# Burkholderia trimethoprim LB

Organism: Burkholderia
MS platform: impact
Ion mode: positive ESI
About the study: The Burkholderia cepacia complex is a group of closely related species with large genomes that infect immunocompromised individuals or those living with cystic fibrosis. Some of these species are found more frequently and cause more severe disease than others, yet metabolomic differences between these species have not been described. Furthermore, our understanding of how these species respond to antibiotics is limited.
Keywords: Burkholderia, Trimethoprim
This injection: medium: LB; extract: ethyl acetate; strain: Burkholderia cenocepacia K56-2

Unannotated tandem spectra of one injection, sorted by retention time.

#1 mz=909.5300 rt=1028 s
178.1199 5
234.1828 4
236.0347 4
248.1641 4
248.1977 4
250.1772 7
255.0515 4
256.0606 6
265.1888 9
294.1808 3
336.1121 12
337.1170 12
338.1265 8
350.1260 6
351.1310 6
352.1373 4
354.1201 4
368.1250 6
369.1288 5
637.3349 4
907.5326 8
909.5312 100

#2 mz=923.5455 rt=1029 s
178.1207 3
198.9901 4
232.1665 4
234.1830 3
248.1616 4
250.1779 6
256.0613 5
262.2138 4
265.1880 6
336.1124 11
337.1175 12
338.1243 8
354.1200 4
364.1415 4
365.1496 4
366.1528 5
368.1246 7
921.5385 14
923.5469 100

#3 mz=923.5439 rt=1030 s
178.1204 4
198.9895 4
232.1675 4
234.1816 3
248.1626 5
250.1772 8
265.1884 6
294.1793 4
336.1091 13
337.1181 13
338.1259 9
350.1288 5
354.1228 4
364.1407 4
365.1477 5
366.1079 4
366.1570 6
368.1254 4
369.1300 4
385.1254 5
921.5355 15
923.5458 100

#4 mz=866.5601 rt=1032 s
212.2006 6
283.1206 8
326.1757 11
356.1751 27
357.1776 4
425.2331 8
443.2423 7
611.3684 10
612.3743 4
680.4258 18
681.4274 6
793.5106 9
866.5610 100

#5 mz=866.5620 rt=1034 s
212.2001 6
283.1206 8
326.1754 10
356.1740 25
357.1736 4
425.2307 7
443.2418 7
611.3668 9
680.4231 18
681.4260 6
866.5608 100

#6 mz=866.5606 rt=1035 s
212.2005 8
283.1211 8
326.1753 9
356.1734 29
357.1740 5
425.2310 8
443.2414 10
611.3644 10
680.4257 14
793.5080 6
866.5590 100

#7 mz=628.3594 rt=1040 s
240.2325 16
242.0752 9
260.0823 14
285.1381 10
288.1143 10
296.1179 16
297.1273 10
299.1452 12
313.1680 10
324.1488 13
325.1559 12
327.1730 9
329.1167 11
344.2116 8
387.2340 11
401.2453 14
455.2908 9
568.3627 61
569.3655 21
598.3607 80
599.3636 26
628.3576 100

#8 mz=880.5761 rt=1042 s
212.2006 6
234.1823 4
283.1205 12
326.1762 12
338.1625 3
340.1909 4
356.1729 34
357.1763 6
370.1889 13
425.2314 7
439.2470 10
443.2404 4
457.2572 6
520.3064 3
538.3149 3
611.3671 6
625.3834 11
626.3849 4
694.4409 20
695.4421 6
807.5209 3
880.5757 100

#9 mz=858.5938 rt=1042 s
212.2005 19
226.2164 8
316.1808 100
317.1839 15
330.1966 44
331.1985 7
334.1914 29
335.1944 4
348.2069 14
399.2531 5
417.2647 7
571.3740 48
572.3780 15
585.3899 95
586.3928 28
587.3955 5

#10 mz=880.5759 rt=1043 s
212.2005 6
234.1823 4
283.1210 14
326.1757 13
338.1618 3
340.1910 4
356.1731 40
357.1764 6
370.1888 17
425.2307 9
439.2470 14
443.2422 4
457.2574 7
538.3163 4
607.3734 4
611.3690 8
625.3834 14
626.3860 4
694.4415 23
695.4440 8
807.5261 4
880.5761 100

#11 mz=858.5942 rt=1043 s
212.2013 19
226.2163 8
316.1812 100
317.1844 14
330.1967 47
331.1997 7
334.1918 27
348.2075 14
399.2548 6
417.2660 7
571.3750 45
572.3776 14
585.3902 94
586.3936 28
587.3964 5

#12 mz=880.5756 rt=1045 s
212.2020 4
234.1821 3
283.1212 10
326.1765 10
338.1645 2
340.1918 3
356.1742 29
357.1778 5
370.1898 12
371.1931 2
425.2325 5
439.2483 8
443.2435 3
457.2585 6
607.3747 2
611.3694 6
625.3845 9
626.3873 2
694.4421 17
695.4455 7
807.5273 3
880.5783 100

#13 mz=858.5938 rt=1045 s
212.2012 19
226.2165 9
316.1815 98
317.1849 13
330.1970 48
331.1999 7
334.1922 33
335.1960 5
348.2077 17
403.2484 5
417.2653 8
571.3759 47
572.3794 14
585.3922 100
586.3953 30
587.3983 5

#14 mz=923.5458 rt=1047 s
178.1200 3
234.1819 5
237.0422 3
248.1632 5
250.1776 8
254.0468 3
256.0609 5
265.1905 6
276.1929 3
284.0920 3
294.1782 3
336.1115 11
337.1190 13
338.1252 9
352.1349 5
355.1302 4
364.1433 4
365.1479 4
368.1266 7
369.1324 4
921.5396 12
923.5466 100

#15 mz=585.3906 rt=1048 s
127.1117 7
144.1377 5
158.1555 6
186.1082 6
200.1230 6
212.2016 13
218.1337 8
222.1284 6
226.2168 18
236.1477 8
250.1747 5
254.1695 7
272.1797 8
286.1951 6
316.1821 27
330.1976 28
334.1926 11
348.2055 8
403.2479 5
417.2662 7
448.7765 5
585.3915 100

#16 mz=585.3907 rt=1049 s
127.1123 7
141.1278 8
186.1067 8
200.1226 6
212.2012 20
218.1327 5
222.1294 9
226.2181 15
236.1456 7
254.1709 5
268.1844 5
272.1813 6
286.1959 12
316.1815 25
330.1966 20
334.1925 13
348.2065 9
585.3907 100

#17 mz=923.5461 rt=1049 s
232.1664 4
234.1827 4
248.1610 3
250.1780 6
256.0606 4
260.1992 3
262.2143 3
265.1890 6
322.1079 3
336.1111 11
337.1168 9
338.1241 6
351.1267 4
354.1192 3
355.1291 3
364.1404 5
365.1467 4
368.1283 6
385.1307 3
651.3466 3
921.5408 9
923.5474 100

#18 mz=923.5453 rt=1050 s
234.1830 5
237.0430 4
238.0500 4
248.1634 4
250.1767 7
256.0604 4
265.1883 5
293.2211 4
294.1792 3
336.1099 10
337.1182 13
338.1251 9
354.1235 3
355.1273 4
364.1406 4
365.1501 4
366.1527 4
368.1237 5
369.1347 4
651.3502 4
921.5396 10
923.5456 100

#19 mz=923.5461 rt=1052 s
178.1205 4
234.1822 6
237.0414 4
248.1613 4
250.1771 6
256.0606 4
265.1878 7
278.2095 4
336.1115 11
337.1169 11
338.1238 10
351.1275 5
355.1289 4
364.1422 6
365.1481 5
366.1082 4
366.1547 4
368.1228 7
385.1263 4
651.3506 4
921.5362 11
923.5426 100

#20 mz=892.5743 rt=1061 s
212.2021 2
283.1216 4
309.1367 2
326.1758 5
352.1912 3
354.1585 4
356.1740 16
357.1766 3
382.1895 7
384.2051 3
425.2328 5
443.2424 4
451.2493 2
611.3705 3
637.3819 7
680.4270 4
706.4448 8
707.4442 3
708.4525 2
819.5293 5
820.5257 2
892.5773 100

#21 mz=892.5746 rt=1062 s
212.2011 3
283.1210 3
326.1758 4
354.1588 7
356.1731 15
357.1779 2
382.1891 6
384.2061 4
425.2332 5
443.2426 4
609.3521 3
611.3666 2
637.3839 6
638.3924 2
678.4106 3
680.4273 3
706.4417 9
707.4470 3
708.4572 4
819.5237 5
820.5317 2
892.5771 100

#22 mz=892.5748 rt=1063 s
283.1203 3
326.1757 4
354.1584 7
354.2079 2
356.1742 13
382.1892 4
384.2057 6
423.2166 3
425.2299 5
441.2274 2
443.2419 4
609.3519 3
611.3640 2
637.3862 5
639.4001 3
678.4098 4
680.4256 3
706.4401 7
707.4454 2
708.4594 4
819.5234 7
892.5770 100

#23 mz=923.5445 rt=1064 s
178.1202 4
198.9895 4
232.1670 4
234.1834 7
237.0417 4
248.1620 5
250.1781 6
256.0604 5
265.1885 8
336.1110 13
337.1179 12
338.1252 9
352.1306 4
354.1216 4
364.1422 5
365.1482 5
366.1565 4
368.1240 6
385.1287 4
651.3520 4
921.5502 7
923.5469 100

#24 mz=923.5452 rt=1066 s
178.1208 4
198.9905 3
234.1836 5
248.1615 4
250.1780 6
256.0590 4
265.1895 6
294.1795 4
322.1086 4
336.1121 12
337.1188 11
338.1262 10
351.1248 4
364.1428 5
365.1497 5
366.1080 4
366.1571 4
368.1234 5
369.1320 4
385.1285 4
921.5499 6
923.5466 100

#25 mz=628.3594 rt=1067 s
240.2319 12
242.0734 8
260.0818 18
267.1270 8
270.1042 8
284.1286 11
285.1387 14
296.1174 17
297.1255 19
299.1424 15
324.1504 11
325.1576 12
329.1167 10
357.1482 8
387.2323 10
401.2462 24
455.2925 8
568.3623 73
569.3677 21
598.3593 88
599.3633 25
628.3595 100

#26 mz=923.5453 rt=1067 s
232.1674 4
234.1821 5
237.0421 3
248.1624 5
250.1784 6
256.0595 4
265.1889 6
278.2079 4
294.1784 4
336.1106 11
337.1173 10
338.1257 10
352.1288 4
354.1215 4
355.1280 4
364.1426 5
365.1498 4
366.1562 4
368.1242 7
369.1321 4
921.5516 6
923.5463 100

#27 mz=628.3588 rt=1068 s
240.2325 13
242.0731 9
260.0822 11
270.1036 8
284.1311 9
285.1347 11
295.1562 10
296.1199 11
297.1236 10
313.1665 10
324.1488 16
325.1550 17
329.1153 9
357.1477 9
383.2338 9
387.2306 12
401.2467 16
568.3643 60
569.3672 21
598.3612 86
599.3644 29
628.3583 100

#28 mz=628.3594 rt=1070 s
240.0685 9
240.2317 13
242.0717 10
260.0840 12
284.1315 14
285.1379 11
295.1591 9
296.1187 18
297.1254 13
299.1425 11
324.1517 12
325.1581 14
327.1737 10
383.2365 10
387.2287 15
401.2464 18
457.3081 9
568.3643 64
569.3687 22
598.3621 85
599.3663 28
628.3596 100

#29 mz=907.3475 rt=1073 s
119.0850 1
907.3467 100

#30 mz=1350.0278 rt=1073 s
885.3619 6
886.3686 4
907.3483 91
908.3499 57
909.3560 16
1347.0321 7
1347.5447 12
1348.0447 10
1350.0284 100

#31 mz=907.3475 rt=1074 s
119.0858 1
907.3491 100

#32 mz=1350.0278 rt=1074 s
885.3669 6
886.3673 5
907.3490 95
908.3528 52
909.3529 16
1347.0356 6
1347.5378 11
1348.0548 9
1350.0328 100

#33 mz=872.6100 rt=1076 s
212.2008 15
240.2320 9
316.1809 100
317.1841 14
334.1915 24
344.2119 42
345.2159 7
362.2231 13
385.2389 8
403.2491 7
571.3750 54
572.3785 16
599.4065 98
600.4094 32
601.4120 5

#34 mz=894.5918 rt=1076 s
212.2009 3
283.1210 6
311.1519 3
326.1751 8
354.2073 3
356.1733 27
357.1770 4
384.2047 11
425.2310 11
443.2422 5
453.2621 5
471.2735 3
611.3678 6
639.3995 11
640.4023 3
680.4247 7
681.4290 3
708.4567 13
709.4609 5
821.5394 6
822.5424 2
894.5922 100

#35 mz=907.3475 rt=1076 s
504.2253 2
907.3481 100

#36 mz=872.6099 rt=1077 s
212.2010 15
240.2324 10
316.1812 100
317.1844 17
334.1918 20
344.2126 50
345.2157 9
362.2231 11
385.2393 10
403.2501 7
413.2708 5
571.3754 57
572.3785 16
599.4068 100
600.4099 33
601.4129 5

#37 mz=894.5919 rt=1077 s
212.2009 4
283.1207 6
311.1516 3
326.1757 7
354.2065 3
356.1736 27
357.1768 4
384.2047 12
425.2314 12
443.2419 6
453.2630 5
471.2730 3
611.3683 8
621.3894 2
639.3999 13
640.4024 4
680.4265 8
681.4289 3
708.4568 15
709.4604 5
821.5405 6
894.5928 100

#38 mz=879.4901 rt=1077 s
119.0855 13
244.2141 7
316.1814 21
334.1913 5
344.2145 8
362.2244 4
571.3741 52
572.3791 15
573.3793 6
599.4063 100
600.4109 32
601.4130 8
602.4117 5
767.2900 9
768.2922 4
807.3191 6
872.6105 7

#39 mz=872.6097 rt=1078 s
212.2013 14
240.2327 9
316.1819 94
317.1850 16
334.1924 19
344.2133 48
345.2163 8
362.2238 11
385.2397 10
403.2507 7
413.2717 5
571.3766 56
572.3795 17
599.4081 100
600.4109 31
601.4137 5

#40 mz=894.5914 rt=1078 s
212.2009 3
283.1212 5
311.1529 3
326.1761 7
354.2080 3
356.1740 25
357.1774 4
384.2054 11
425.2317 12
443.2431 6
453.2634 5
471.2737 3
611.3692 8
639.4005 13
640.4036 4
680.4268 9
681.4296 3
708.4581 16
709.4609 5
821.5413 6
822.5446 3
894.5942 100

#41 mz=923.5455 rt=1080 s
198.9916 5
232.1662 3
234.1824 6
238.0493 4
248.1604 4
250.1777 5
256.0621 4
262.2144 4
265.1871 4
278.2083 5
336.1115 10
337.1169 10
338.1243 10
355.1277 4
364.1436 6
365.1475 3
368.1243 9
921.5468 7
923.5450 100

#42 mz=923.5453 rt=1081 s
234.1818 6
237.0408 4
250.1793 5
265.1882 8
278.2068 4
284.0934 4
293.2175 4
324.1233 4
336.1090 12
337.1180 10
338.1258 12
365.1495 6
368.1223 6
651.3477 5
921.5489 7
923.5453 100

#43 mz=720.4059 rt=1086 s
97.1009 5
123.1172 5
297.1241 6
325.1533 7
579.5302 15
598.3606 13
628.3590 100
629.3620 38

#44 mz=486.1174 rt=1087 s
179.0631 9
193.0788 11
195.0947 8
257.0158 6
275.0268 19
277.0405 13
287.0394 6
292.0287 13
293.0373 86
294.0362 13
295.0358 28
303.0332 68
304.0361 7
305.0314 27
486.1168 100

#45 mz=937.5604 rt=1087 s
234.1826 3
250.1782 4
256.0610 5
264.1921 4
265.1896 3
278.2077 3
279.2042 3
293.2185 3
294.1795 3
336.1138 6
337.1186 6
338.1289 7
350.1278 6
351.1310 6
352.1399 6
355.1290 3
364.1421 4
365.1465 5
368.1277 5
935.5554 11
937.5609 100

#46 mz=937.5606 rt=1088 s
234.1828 4
238.0495 3
248.1641 3
250.1769 4
256.0615 4
264.1934 4
265.1897 4
284.0907 3
293.2220 4
336.1119 8
337.1190 7
338.1268 7
350.1265 7
351.1340 6
352.1438 7
355.1302 3
364.1449 5
365.1475 5
366.1524 4
368.1247 4
935.5588 8
937.5617 100

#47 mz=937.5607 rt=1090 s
198.9899 4
234.1835 5
248.1628 3
250.1764 3
256.0598 4
264.1945 3
265.1887 3
279.2054 4
336.1115 8
337.1179 7
338.1265 7
350.1294 7
351.1304 5
352.1385 5
364.1397 5
365.1505 3
366.1543 6
368.1254 5
382.1427 4
396.1597 3
935.5590 7
937.5626 100

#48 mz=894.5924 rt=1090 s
283.1199 4
326.1764 8
354.2077 3
356.1741 17
357.1774 4
384.2044 9
425.2330 5
443.2430 4
611.3686 3
639.4006 6
680.4283 4
708.4566 11
709.4602 4
894.5934 100

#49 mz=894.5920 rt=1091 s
212.2029 4
326.1769 5
356.1731 23
425.2354 7
443.2438 4
611.3688 6
639.4028 8
708.4597 10
894.5924 100

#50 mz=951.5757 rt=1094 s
250.1781 5
262.2144 6
278.2086 7
293.2215 5
336.1144 6
337.1194 9
338.1263 7
364.1416 8
365.1485 9
366.1538 7
396.1519 7
949.5669 23
951.5770 100

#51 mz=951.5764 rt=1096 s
250.1779 4
262.2162 5
264.0656 5
265.1889 5
276.1940 4
278.2082 6
293.2181 6
336.1132 7
337.1169 9
364.1401 10
365.1473 12
366.1539 6
949.5613 22
951.5765 100

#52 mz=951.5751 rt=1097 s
198.9919 4
260.1995 4
262.2139 4
276.1929 4
278.2094 4
284.0896 4
336.1136 6
337.1197 6
338.1275 7
364.1414 9
365.1506 7
366.1556 6
396.1555 6
949.5679 19
951.5763 100

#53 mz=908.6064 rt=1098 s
283.1203 5
311.1517 3
326.1761 4
356.1731 14
357.1742 2
370.1884 8
384.2042 6
398.2199 2
425.2298 3
439.2458 5
443.2411 2
457.2567 3
611.3683 2
625.3838 4
639.3990 4
653.4147 6
694.4407 6
695.4411 2
722.4718 11
723.4755 4
835.5568 3
908.6077 100

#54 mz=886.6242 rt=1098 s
212.2004 16
226.2163 9
240.2323 11
316.1811 100
317.1846 13
330.1967 51
331.2003 7
334.1915 30
344.2128 43
345.2159 6
348.2073 18
358.2273 18
362.2228 20
376.2379 8
417.2653 8
571.3746 21
585.3902 51
586.3939 16
599.4058 47
600.4089 16
613.4218 92
614.4263 31

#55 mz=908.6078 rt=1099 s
283.1210 8
311.1515 5
326.1765 8
340.1914 3
354.2079 4
356.1737 26
357.1773 3
370.1888 12
384.2054 12
398.2199 4
425.2320 5
439.2476 8
457.2567 5
467.2787 3
625.3836 5
639.4005 5
653.4150 9
694.4407 8
722.4718 13
723.4752 5
835.5557 3
908.6073 100

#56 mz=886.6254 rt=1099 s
212.2005 18
226.2161 10
240.2323 12
316.1808 100
317.1838 14
330.1967 53
334.1921 35
344.2125 47
345.2166 8
348.2074 16
358.2275 19
362.2232 21
376.2388 8
399.2553 8
417.2671 9
571.3757 27
585.3911 53
586.3943 19
599.4061 52
600.4088 17
613.4227 94
614.4247 31

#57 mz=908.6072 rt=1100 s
212.2008 3
283.1211 7
311.1526 4
326.1764 7
340.1939 4
354.2081 3
356.1744 25
370.1900 11
384.2045 11
398.2205 4
425.2314 5
439.2473 7
457.2590 4
625.3832 4
639.3989 5
653.4155 7
654.4175 3
694.4426 7
722.4730 11
723.4748 4
835.5554 4
908.6082 100

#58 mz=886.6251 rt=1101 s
212.2004 12
226.2165 9
240.2321 8
316.1815 100
317.1849 10
330.1973 50
334.1922 28
344.2127 45
345.2168 7
348.2080 19
358.2275 13
362.2229 18
376.2407 7
417.2650 7
571.3741 22
572.3778 8
585.3909 54
586.3937 18
599.4069 52
600.4088 18
613.4219 98
614.4258 30

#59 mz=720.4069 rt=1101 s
95.0852 6
296.1193 7
297.1267 8
324.1512 6
325.1582 8
401.2456 5
579.5338 12
598.3609 12
628.3600 100
629.3612 42
630.3659 8

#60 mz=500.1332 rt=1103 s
193.0789 6
194.0859 4
195.0950 6
207.0946 4
209.1118 8
246.9954 5
271.0322 7
275.0279 8
289.0437 8
293.0383 37
294.0400 6
295.0366 9
303.0337 26
305.0316 7
306.0447 5
307.0539 52
308.0566 7
309.0526 15
317.0493 51
318.0531 6
319.0485 16
500.1340 100

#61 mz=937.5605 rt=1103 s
198.9901 3
234.1847 3
248.1617 3
250.1778 4
264.1908 4
265.1893 4
279.2040 4
284.0930 3
336.1115 8
337.1193 9
338.1292 6
350.1289 5
351.1326 4
352.1416 7
364.1421 6
365.1479 5
366.1557 4
368.1238 4
382.1429 4
396.1563 3
935.5664 6
937.5631 100

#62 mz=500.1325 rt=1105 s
193.0806 10
194.0858 5
195.0946 5
207.0945 5
209.1098 9
271.0331 8
275.0271 9
277.0428 7
287.0394 6
289.0428 9
293.0377 36
295.0367 12
303.0338 28
305.0332 11
306.0474 5
307.0544 58
308.0558 9
309.0529 17
317.0499 43
318.0517 5
319.0468 16
500.1341 100

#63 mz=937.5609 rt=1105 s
178.1221 3
198.9902 4
250.1803 4
256.0587 3
264.1935 3
265.1893 4
276.1921 3
279.2031 3
294.1811 3
336.1129 9
337.1183 5
338.1307 8
350.1334 4
351.1330 7
352.1390 7
355.1294 3
364.1443 5
365.1486 6
366.1572 5
368.1258 6
935.5626 4
937.5612 100
